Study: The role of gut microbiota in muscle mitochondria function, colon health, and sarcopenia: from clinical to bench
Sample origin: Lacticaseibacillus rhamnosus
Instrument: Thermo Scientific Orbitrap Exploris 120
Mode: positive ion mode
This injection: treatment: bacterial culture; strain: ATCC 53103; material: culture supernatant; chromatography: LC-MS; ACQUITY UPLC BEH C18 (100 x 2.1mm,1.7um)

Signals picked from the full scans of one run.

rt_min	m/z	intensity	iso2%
3.04	371.2	2.7e6	-
3.04	219.0	1.7e6	-
3.04	195.1	1.4e6	-
3.04	258.1	1.2e6	-
3.04	272.1	9.9e5	-
3.04	700.3	6.3e5	-
3.04	767.4	5.6e5	-
3.04	667.8	4.9e5	-
3.05	146.1	5.2e6	-
3.05	373.0	1.8e6	-
3.05	540.0	8.1e5	-
3.05	558.2	6.1e5	-
3.05	678.3	5.1e5	-
3.05	144.1	4.9e5	-
3.05	128.1	4.8e5	-
3.06	206.0	5.5e6	-
3.06	267.1	7.5e5	-
3.06	283.1	6.1e5	-
3.06	719.3	5.2e5	-
3.07	292.1	3.7e6	-
3.07	257.0	2.9e6	-
3.07	156.0	1.1e6	-
3.07	401.9	1.1e6	-
3.07	303.9	7.3e5	-
3.07	597.9	6.8e5	-
3.07	148.9	6.1e5	-
3.07	697.3	5.7e5	-
3.07	653.3	5.4e5	-
3.07	440.2	5.3e5	-
3.08	166.9	5.6e6	-
3.08	251.0	1.6e6	-
3.08	137.9	1.4e6	-
3.08	208.0	8.8e5	-
3.08	349.0	7.6e5	-
3.08	316.9	5.7e5	-
3.10	432.9	5.3e6	-
3.10	726.8	4.9e6	27
3.10	822.8	4.9e6	-
3.10	824.8	3.5e6	24
3.10	666.8	2.6e6	-
3.10	920.8	2.3e6	-
3.10	764.7	2.2e6	-
3.10	922.8	1.9e6	-
3.10	336.9	1.9e6	-
3.10	862.7	1.6e6	-
3.10	470.8	1.6e6	-
3.10	668.8	1.5e6	28
3.10	362.9	1.3e6	-
3.10	1018.7	1.3e6	-
3.10	766.7	1.3e6	-
3.10	1020.7	8.5e5	-
3.10	962.7	8.4e5	-
3.10	434.9	8.1e5	-
3.10	960.7	7.9e5	-
3.10	924.7	6.8e5	-
3.10	558.8	6.0e5	-
3.10	1060.7	5.7e5	-
3.10	570.8	5.6e5	-
3.10	656.8	5.6e5	-
3.10	1118.7	4.9e5	-
3.11	485.9	5.7e6	-
3.11	290.0	4.5e6	-
3.11	683.9	3.8e6	23
3.11	585.9	3.4e6	18
3.11	779.8	3.1e6	-
3.11	487.9	2.1e6	-
3.11	781.8	1.9e6	-
3.11	877.8	1.6e6	-
3.11	879.8	1.3e6	-
3.11	541.0	9.2e5	-
3.11	70.1	9.0e5	-
3.11	975.8	8.6e5	-
3.11	238.9	8.5e5	-
3.11	977.8	7.3e5	-
3.11	738.9	7.2e5	-
3.11	345.0	7.0e5	-
3.12	736.9	1.7e6	-
3.12	568.8	1.4e6	-
3.12	638.9	1.3e6	-
3.12	292.0	1.3e6	-
3.12	721.8	1.1e6	-
3.12	443.0	1.1e6	-
3.12	864.7	9.3e5	-
3.12	917.8	8.8e5	-
3.12	374.9	7.9e5	-
3.12	819.8	7.5e5	-
3.12	723.8	7.3e5	-
3.12	641.0	7.1e5	-
3.12	821.8	7.1e5	-
3.12	834.9	6.9e5	-
3.12	427.9	6.0e5	-
3.12	783.8	5.7e5	-
3.13	290.9	2.1e6	-
3.13	372.8	1.7e6	-
3.13	472.8	8.4e5	-
3.13	292.9	6.3e5	-
3.14	234.0	3.9e6	-
3.14	178.9	2.6e6	-
3.14	213.0	5.9e5	-
3.15	94.9	3.3e6	-
